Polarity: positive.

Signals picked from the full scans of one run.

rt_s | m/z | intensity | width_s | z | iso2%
897 | 602.561 | 1.1e1 | 6 | - | -
897 | 154.966 | 1.1e1 | 6 | - | -
897 | 153.961 | 7.9e0 | 3 | - | -
897 | 494.472 | 1.6e1 | 6 | - | -
897 | 163.999 | 7.1e0 | 3 | - | -
897 | 577.561 | 5.8e0 | 4 | - | -
898 | 576.545 | 1.7e1 | 5 | - | -
898 | 258.913 | 1.6e1 | 4 | - | -
898 | 109.517 | 6.1e0 | 4 | - | -
898 | 507.262 | 1.9e1 | 4 | - | -
898 | 188.976 | 1.3e1 | 5 | - | -
898 | 124.970 | 7.1e0 | 3 | - | -
899 | 241.887 | 3.5e1 | 6 | - | -
899 | 244.888 | 2.3e1 | 3 | - | -
899 | 641.142 | 8.1e0 | 5 | - | -
899 | 112.084 | 7.7e0 | 6 | - | -
899 | 138.983 | 2.9e1 | 3 | - | -
899 | 286.909 | 2.4e1 | 7 | - | -
899 | 578.557 | 2.0e1 | 5 | - | -
899 | 114.015 | 2.0e1 | 9 | - | -
899 | 102.131 | 1.6e1 | 10 | - | -
899 | 593.574 | 9.6e0 | 4 | - | -
900 | 100.956 | 1.8e1 | 4 | - | -
900 | 596.606 | 1.3e1 | 6 | - | -
900 | 537.521 | 1.1e1 | 3 | - | -
900 | 540.187 | 8.5e0 | 4 | - | -
900 | 659.578 | 7.1e0 | 5 | - | -
900 | 538.533 | 1.9e1 | 8 | - | -
900 | 543.194 | 1.4e1 | 4 | - | -
901 | 185.986 | 1.4e1 | 6 | - | -
901 | 454.441 | 1.1e1 | 5 | - | -
901 | 240.890 | 1.0e1 | 6 | - | -
902 | 282.276 | 1.5e1 | 4 | - | -
902 | 113.517 | 1.4e1 | 10 | - | -
902 | 504.468 | 1.0e1 | 4 | - | -
902 | 225.990 | 9.1e0 | 3 | - | -
902 | 494.809 | 2.3e1 | 6 | - | -
902 | 512.516 | 1.6e1 | 10 | - | -
902 | 102.507 | 1.0e1 | 5 | - | -
902 | 631.596 | 1.0e1 | 4 | - | -
903 | 507.258 | 2.1e1 | 4 | - | -
903 | 636.627 | 1.9e1 | 5 | - | -
903 | 604.563 | 1.4e1 | 6 | - | -
903 | 246.882 | 1.4e1 | 4 | - | -
903 | 448.262 | 9.1e0 | 5 | - | -
903 | 142.990 | 4.3e1 | 5 | - | -
903 | 540.194 | 1.3e1 | 4 | - | -
903 | 125.977 | 1.0e1 | 5 | - | -
904 | 100.960 | 2.3e1 | 4 | - | -
904 | 562.526 | 1.9e1 | 3 | - | -
904 | 109.520 | 1.4e1 | 2 | - | -
904 | 149.022 | 1.0e1 | 5 | - | -
904 | 112.200 | 9.7e0 | 6 | - | -
904 | 618.602 | 2.1e1 | 8 | - | -
904 | 648.647 | 1.7e1 | 5 | 1 | -
904 | 637.307 | 1.6e1 | 8 | - | -
904 | 672.630 | 9.1e0 | 4 | - | -
904 | 181.995 | 7.1e0 | 5 | - | -
905 | 137.964 | 1.8e1 | 6 | - | -
905 | 560.526 | 1.6e1 | 6 | - | -
905 | 561.542 | 1.3e1 | 4 | - | -
905 | 314.905 | 8.1e0 | 4 | - | -
905 | 506.235 | 8.1e0 | 3 | - | -
905 | 619.677 | 7.1e0 | 5 | - | -
905 | 929.225 | 5.1e0 | 7 | - | -
905 | 146.982 | 2.4e1 | 10 | - | -
905 | 484.485 | 1.6e1 | 8 | - | -
905 | 178.996 | 1.1e1 | 6 | - | -
905 | 111.733 | 9.0e0 | 4 | - | -
906 | 550.529 | 2.5e1 | 5 | - | -
906 | 661.657 | 7.9e0 | 5 | - | -
906 | 153.960 | 5.1e0 | 4 | - | -
906 | 687.531 | 4.1e0 | 5 | - | -
906 | 341.907 | 1.2e1 | 5 | - | -
906 | 112.429 | 1.0e1 | 4 | - | -
906 | 111.276 | 6.1e0 | 9 | - | -
907 | 114.013 | 3.0e1 | 6 | - | -
907 | 117.965 | 2.1e1 | 10 | - | -
907 | 507.272 | 2.4e1 | 10 | - | -
907 | 540.526 | 2.2e1 | 5 | - | -
907 | 338.346 | 2.0e1 | 7 | - | -
907 | 576.547 | 2.0e1 | 5 | - | -
907 | 167.985 | 1.5e1 | 6 | - | -
907 | 539.524 | 1.4e1 | 4 | - | -
907 | 506.485 | 1.0e1 | 5 | - | -
907 | 603.526 | 1.0e1 | 4 | - | -
907 | 499.484 | 9.1e0 | 4 | - | -
907 | 492.445 | 9.1e0 | 7 | - | -
907 | 111.599 | 9.1e0 | 3 | - | -
907 | 131.535 | 7.1e0 | 3 | - | -
908 | 453.786 | 3.7e1 | 14 | - | -
908 | 138.977 | 3.0e1 | 8 | - | -
908 | 302.899 | 1.6e1 | 5 | - | -
908 | 449.262 | 9.1e0 | 3 | - | -
908 | 535.505 | 8.1e0 | 4 | - | -
908 | 244.885 | 2.4e1 | 6 | - | -
908 | 258.909 | 1.6e1 | 4 | - | -
908 | 494.469 | 1.5e1 | 6 | - | -
908 | 715.186 | 1.5e1 | 4 | - | -
908 | 590.530 | 1.3e1 | 4 | - | -
908 | 537.196 | 1.2e1 | 4 | - | -
909 | 256.918 | 2.9e1 | 2 | - | -
909 | 608.615 | 2.1e1 | 7 | - | -
909 | 413.296 | 1.6e1 | 6 | - | -
909 | 183.964 | 1.4e1 | 7 | - | -
909 | 715.199 | 1.4e1 | 5 | - | -
909 | 154.970 | 2.0e1 | 7 | - | -
909 | 650.630 | 1.5e1 | 3 | - | -
909 | 111.337 | 8.1e0 | 6 | - | -
909 | 659.287 | 8.1e0 | 3 | - | -
909 | 149.954 | 7.1e0 | 4 | - | -
910 | 165.991 | 4.3e1 | 12 | - | -
910 | 117.959 | 2.6e1 | 6 | - | -
910 | 536.524 | 2.6e1 | 7 | - | -
910 | 562.520 | 2.1e1 | 5 | - | -
910 | 566.556 | 2.0e1 | 5 | - | -
910 | 505.257 | 1.9e1 | 4 | - | -
910 | 157.088 | 1.3e1 | 4 | - | -
910 | 244.890 | 2.3e1 | 6 | - | -
910 | 604.585 | 1.9e1 | 5 | - | -
910 | 454.795 | 1.0e1 | 5 | - | -
911 | 564.541 | 2.2e1 | 8 | - | -
911 | 466.417 | 9.9e0 | 5 | - | -
911 | 142.991 | 4.2e1 | 14 | - | -
911 | 146.985 | 2.4e1 | 8 | - | -
911 | 561.506 | 1.4e1 | 6 | - | -
911 | 109.518 | 1.1e1 | 6 | - | -
912 | 634.622 | 2.2e1 | 3 | - | -
912 | 631.603 | 1.2e1 | 4 | - | -
912 | 313.270 | 3.8e1 | 8 | - | -
912 | 550.521 | 3.6e1 | 3 | - | -
912 | 102.508 | 1.5e1 | 12 | - | -
913 | 110.019 | 4.0e1 | 41 | - | -
913 | 572.508 | 1.5e1 | 7 | - | -
913 | 153.964 | 7.1e0 | 6 | - | -
913 | 158.959 | 1.5e1 | 3 | - | -
914 | 138.980 | 4.1e1 | 8 | - | -
914 | 534.505 | 2.1e1 | 4 | - | -
914 | 541.202 | 1.5e1 | 5 | - | -
914 | 646.624 | 1.4e1 | 3 | - | -
914 | 484.496 | 1.1e1 | 6 | - | -
914 | 510.391 | 9.5e0 | 4 | - | -
914 | 161.975 | 6.1e0 | 3 | - | -
914 | 114.016 | 2.9e1 | 26 | - | -
914 | 563.546 | 1.7e1 | 4 | - | -
914 | 170.099 | 9.1e0 | 4 | - | -
915 | 100.960 | 2.2e1 | 2 | - | -
915 | 648.650 | 1.7e1 | 6 | - | -
915 | 928.264 | 1.3e1 | 2 | - | -
915 | 182.190 | 1.1e1 | 3 | - | -
915 | 636.644 | 2.1e1 | 6 | - | -
915 | 621.625 | 2.1e1 | 4 | - | -
915 | 103.959 | 1.8e1 | 10 | - | -
915 | 112.411 | 8.1e0 | 5 | - | -
916 | 548.521 | 2.9e1 | 8 | - | -
916 | 552.550 | 2.6e1 | 6 | - | -
916 | 540.541 | 2.4e1 | 8 | - | -
916 | 554.571 | 2.3e1 | 8 | - | -
916 | 183.969 | 1.7e1 | 4 | - | -
916 | 258.908 | 1.7e1 | 5 | - | -
916 | 567.568 | 1.6e1 | 3 | - | -
916 | 172.989 | 1.1e1 | 8 | - | -
916 | 101.008 | 3.1e1 | 5 | - | -
916 | 632.618 | 2.9e1 | 7 | - | -
916 | 520.474 | 1.9e1 | 4 | - | -
916 | 568.580 | 1.8e1 | 8 | - | -
916 | 391.280 | 1.3e1 | 5 | - | -
917 | 102.510 | 8.1e0 | 5 | - | -
917 | 256.914 | 2.7e1 | 8 | - | -
917 | 608.610 | 2.5e1 | 7 | - | -
917 | 100.957 | 1.7e1 | 3 | - | -
917 | 147.939 | 1.2e1 | 4 | - | -
918 | 142.993 | 4.1e1 | 13 | - | -
918 | 338.340 | 3.8e1 | 6 | - | -
918 | 286.907 | 2.6e1 | 5 | - | -
918 | 592.575 | 2.6e1 | 10 | - | -
918 | 594.288 | 2.4e1 | 5 | - | -
918 | 579.570 | 1.7e1 | 2 | - | -
918 | 111.867 | 1.2e1 | 5 | - | -
918 | 341.915 | 1.1e1 | 6 | - | -
918 | 622.616 | 2.3e1 | 5 | - | -
918 | 560.121 | 1.4e1 | 4 | - | -
919 | 580.580 | 2.9e1 | 5 | - | -
919 | 595.585 | 2.0e1 | 4 | - | -
919 | 506.475 | 1.4e1 | 4 | - | -
919 | 125.970 | 1.1e1 | 14 | - | -
919 | 590.567 | 2.8e1 | 7 | - | -
919 | 505.247 | 1.2e1 | 2 | - | -
919 | 556.564 | 1.2e1 | 7 | - | -
919 | 558.518 | 1.1e1 | 4 | - | -
920 | 165.990 | 3.3e1 | 7 | - | -
920 | 534.495 | 3.2e1 | 2 | - | -
920 | 507.253 | 2.4e1 | 3 | - | -
920 | 111.779 | 1.4e1 | 5 | - | -
920 | 666.675 | 1.4e1 | 4 | - | -
920 | 621.609 | 1.3e1 | 3 | - | -
920 | 138.982 | 2.7e1 | 9 | - | -
920 | 608.599 | 2.1e1 | 4 | - | -
920 | 636.630 | 2.0e1 | 3 | - | -
920 | 595.599 | 1.4e1 | 5 | - | -
920 | 546.503 | 1.4e1 | 3 | - | -
921 | 648.632 | 2.3e1 | 8 | - | -
921 | 103.959 | 2.0e1 | 3 | - | -
921 | 481.471 | 8.7e0 | 6 | - | -
921 | 606.605 | 2.6e1 | 8 | - | -
921 | 498.497 | 1.8e1 | 4 | - | -
921 | 158.961 | 1.6e1 | 5 | - | -
921 | 591.544 | 1.5e1 | 4 | - | -
921 | 492.449 | 1.1e1 | 4 | - | -
921 | 587.554 | 8.1e0 | 3 | - | -
922 | 536.510 | 3.0e1 | 5 | - | -
922 | 580.589 | 2.5e1 | 4 | - | -
922 | 526.543 | 1.9e1 | 3 | - | -
922 | 117.966 | 1.7e1 | 5 | - | -
922 | 927.239 | 1.7e1 | 6 | - | -
922 | 113.514 | 1.5e1 | 6 | - | -
922 | 525.519 | 1.4e1 | 4 | - | -
922 | 247.877 | 9.8e0 | 3 | - | -
922 | 109.518 | 9.6e0 | 4 | - | -
922 | 453.785 | 3.6e1 | 7 | - | -
922 | 566.563 | 3.2e1 | 5 | - | -
922 | 508.492 | 2.4e1 | 4 | - | -
922 | 588.548 | 2.4e1 | 4 | - | -
923 | 534.512 | 2.5e1 | 4 | - | -
923 | 574.524 | 2.1e1 | 4 | - | -
923 | 112.090 | 1.7e1 | 3 | - | -
923 | 111.918 | 1.3e1 | 7 | - | -
923 | 101.968 | 1.2e1 | 11 | - | -
923 | 131.533 | 1.0e1 | 5 | - | -
923 | 524.514 | 3.5e1 | 13 | - | -
923 | 482.466 | 2.1e1 | 3 | - | -
923 | 593.586 | 2.0e1 | 7 | - | -
923 | 572.503 | 1.8e1 | 4 | - | -
923 | 579.574 | 1.7e1 | 6 | - | -
923 | 457.325 | 7.1e0 | 6 | - | -
924 | 576.544 | 4.0e1 | 14 | - | -
924 | 566.571 | 3.1e1 | 4 | - | -
924 | 522.510 | 3.1e1 | 6 | - | -
924 | 103.963 | 1.4e1 | 3 | - | -
925 | 522.495 | 3.1e1 | 4 | - | -
925 | 676.662 | 2.0e1 | 13 | - | -
925 | 652.655 | 1.9e1 | 7 | - | -
925 | 625.645 | 1.6e1 | 5 | - | -
925 | 137.962 | 1.5e1 | 3 | - | -
925 | 601.556 | 1.2e1 | 6 | - | -
925 | 146.984 | 3.7e1 | 12 | - | -
925 | 606.590 | 2.6e1 | 3 | - | -
925 | 113.965 | 2.2e1 | 10 | - | -
925 | 560.523 | 2.1e1 | 10 | - | -
925 | 494.469 | 1.8e1 | 6 | - | -
925 | 224.989 | 1.3e1 | 3 | - | -
925 | 597.622 | 1.1e1 | 4 | - | -
925 | 304.903 | 1.0e1 | 4 | - | -
926 | 256.910 | 2.0e1 | 5 | - | -
926 | 518.468 | 1.9e1 | 5 | - | -
926 | 313.281 | 1.7e1 | 4 | - | -
926 | 480.458 | 1.6e1 | 3 | - | -
926 | 672.627 | 1.2e1 | 5 | - | -
926 | 284.914 | 3.9e1 | 5 | - | -
926 | 554.569 | 3.2e1 | 6 | - | -
926 | 662.648 | 1.9e1 | 5 | - | -
926 | 506.464 | 1.7e1 | 5 | - | -
926 | 100.962 | 1.7e1 | 11 | - | -
927 | 600.550 | 2.2e1 | 7 | - | -
927 | 136.021 | 9.2e0 | 10 | - | -
927 | 590.562 | 3.1e1 | 8 | - | -
927 | 608.610 | 2.8e1 | 7 | - | -
927 | 512.523 | 1.8e1 | 4 | - | -
927 | 497.484 | 1.3e1 | 9 | - | -
927 | 541.542 | 1.3e1 | 3 | - | -
927 | 140.956 | 1.3e1 | 4 | - | -
927 | 615.575 | 1.2e1 | 9 | - | -
927 | 111.850 | 8.8e0 | 3 | - | -
927 | 124.090 | 8.1e0 | 4 | - | -
928 | 578.564 | 3.6e1 | 6 | - | -
928 | 538.529 | 3.5e1 | 3 | - | -
928 | 552.550 | 3.3e1 | 3 | - | -
928 | 618.585 | 2.5e1 | 3 | - | -
928 | 622.631 | 2.4e1 | 4 | - | -
928 | 565.533 | 2.0e1 | 4 | - | -
928 | 117.962 | 1.7e1 | 7 | - | -
929 | 568.579 | 2.8e1 | 8 | - | -
929 | 562.524 | 2.3e1 | 4 | - | -
929 | 674.658 | 2.2e1 | 8 | - | -
929 | 555.575 | 1.3e1 | 3 | - | -
929 | 548.517 | 3.0e1 | 13 | - | -
929 | 562.531 | 2.4e1 | 5 | - | -
929 | 715.202 | 1.9e1 | 6 | - | -
929 | 498.507 | 1.6e1 | 6 | - | -
930 | 622.615 | 2.8e1 | 8 | - | -
930 | 534.506 | 2.7e1 | 5 | - | -
930 | 525.525 | 1.6e1 | 5 | - | -
930 | 651.693 | 1.0e1 | 4 | - | -
930 | 102.510 | 9.1e0 | 3 | - | -
930 | 161.978 | 6.1e0 | 3 | - | -
930 | 569.592 | 1.3e1 | 3 | - | -
930 | 640.587 | 1.3e1 | 5 | - | -
931 | 101.010 | 3.7e1 | 48 | - | -
931 | 510.489 | 3.4e1 | 4 | - | -
931 | 522.495 | 3.2e1 | 10 | - | -
931 | 578.553 | 3.2e1 | 4 | - | -
931 | 535.497 | 1.7e1 | 5 | - | -
931 | 224.995 | 1.5e1 | 5 | - | -
931 | 597.613 | 1.2e1 | 5 | - | -
931 | 675.651 | 7.1e0 | 6 | - | -
931 | 165.995 | 3.4e1 | 13 | - | -
932 | 566.556 | 3.2e1 | 6 | - | -
932 | 588.547 | 2.7e1 | 6 | - | -
932 | 688.666 | 1.7e1 | 7 | - | -
932 | 556.580 | 1.2e1 | 9 | - | -
932 | 124.961 | 1.0e1 | 4 | - | -
932 | 554.567 | 3.8e1 | 4 | - | -
932 | 142.991 | 3.5e1 | 9 | - | -
932 | 496.483 | 2.4e1 | 6 | - | -
932 | 927.235 | 2.3e1 | 6 | - | -
932 | 313.278 | 1.5e1 | 5 | - | -
932 | 154.968 | 1.1e1 | 6 | - | -
933 | 565.547 | 2.4e1 | 6 | - | -
933 | 560.518 | 2.2e1 | 5 | - | -
933 | 579.562 | 1.9e1 | 8 | - | -
933 | 549.512 | 1.3e1 | 3 | - | -
933 | 492.454 | 1.2e1 | 11 | - | -
933 | 571.588 | 7.1e0 | 5 | - | -
933 | 568.562 | 3.0e1 | 4 | - | -
933 | 602.562 | 2.4e1 | 4 | - | -
933 | 537.515 | 2.2e1 | 4 | - | -
933 | 520.481 | 2.1e1 | 4 | - | -
933 | 484.503 | 1.8e1 | 5 | - | -
933 | 603.573 | 1.4e1 | 3 | - | -
933 | 149.026 | 1.1e1 | 5 | - | -
933 | 153.127 | 4.1e0 | 4 | - | -
934 | 245.886 | 3.6e1 | 8 | - | -
934 | 600.549 | 2.1e1 | 2 | - | -
934 | 112.089 | 1.6e1 | 5 | - | -
934 | 109.523 | 1.2e1 | 4 | - | -
935 | 115.963 | 2.9e1 | 4 | - | -
935 | 494.806 | 2.4e1 | 5 | - | -
935 | 561.530 | 1.0e1 | 6 | - | -
935 | 131.533 | 8.1e0 | 5 | - | -
935 | 595.593 | 1.8e1 | 5 | - | -
935 | 523.507 | 1.8e1 | 8 | - | -
935 | 273.161 | 1.3e1 | 6 | - | -
936 | 596.597 | 3.5e1 | 4 | - | -
936 | 453.780 | 3.0e1 | 6 | - | -
936 | 146.982 | 2.9e1 | 7 | - | -
936 | 558.495 | 1.4e1 | 7 | - | -
936 | 182.185 | 1.0e1 | 4 | - | -
936 | 407.334 | 2.9e1 | 3 | - | -
936 | 620.602 | 2.5e1 | 3 | - | -
936 | 302.902 | 1.6e1 | 6 | - | -
936 | 124.083 | 8.1e0 | 5 | - | -
937 | 590.554 | 3.7e1 | 10 | - | -
937 | 618.596 | 3.2e1 | 5 | - | -
937 | 510.507 | 2.8e1 | 5 | 1 | -
937 | 165.988 | 2.6e1 | 4 | - | -
937 | 614.563 | 2.3e1 | 6 | - | -
937 | 698.644 | 1.4e1 | 6 | - | -
937 | 112.082 | 1.0e1 | 4 | - | -
937 | 571.486 | 9.5e0 | 5 | - | -
937 | 566.566 | 4.0e1 | 4 | - | -
937 | 521.497 | 1.7e1 | 3 | - | -
937 | 928.243 | 1.6e1 | 5 | - | -
937 | 136.021 | 1.1e1 | 6 | - | -
938 | 628.579 | 1.8e1 | 13 | - | -
938 | 100.960 | 1.3e1 | 4 | - | -
938 | 536.512 | 3.2e1 | 8 | - | -
938 | 562.533 | 3.2e1 | 7 | - | -
938 | 620.617 | 3.1e1 | 3 | - | -
938 | 674.650 | 2.4e1 | 4 | - | -
938 | 496.491 | 1.9e1 | 7 | - | -
938 | 544.485 | 1.3e1 | 3 | - | -
938 | 163.989 | 9.1e0 | 6 | - | -
939 | 594.584 | 3.7e1 | 4 | - | -
939 | 149.023 | 1.4e1 | 13 | - | -
939 | 579.575 | 2.6e1 | 10 | - | -
939 | 631.591 | 1.4e1 | 5 | - | -
940 | 141.957 | 3.7e1 | 6 | - | -
940 | 524.518 | 3.2e1 | 15 | - | -
940 | 534.503 | 3.0e1 | 8 | - | -
940 | 607.597 | 2.3e1 | 6 | - | -
940 | 551.530 | 2.2e1 | 6 | - | -
940 | 617.578 | 1.8e1 | 7 | - | -
940 | 182.195 | 1.2e1 | 4 | - | -
940 | 514.542 | 1.2e1 | 5 | - | -
940 | 540.552 | 4.2e1 | 8 | - | -
940 | 715.188 | 1.9e1 | 4 | 1 | -
940 | 286.910 | 1.8e1 | 4 | - | -
941 | 536.526 | 3.1e1 | 6 | - | -
941 | 561.504 | 1.7e1 | 4 | - | -
941 | 102.509 | 6.1e0 | 8 | - | -
941 | 101.964 | 4.1e0 | 3 | - | -
941 | 549.519 | 1.6e1 | 5 | - | -
942 | 580.586 | 3.6e1 | 3 | - | -
942 | 575.516 | 2.1e1 | 5 | - | -
942 | 539.543 | 2.0e1 | 3 | - | -
942 | 663.648 | 1.3e1 | 8 | - | -
942 | 480.448 | 1.2e1 | 3 | - | -
942 | 568.576 | 3.9e1 | 6 | - | -
942 | 576.552 | 3.8e1 | 18 | - | -
942 | 630.599 | 2.8e1 | 5 | - | -
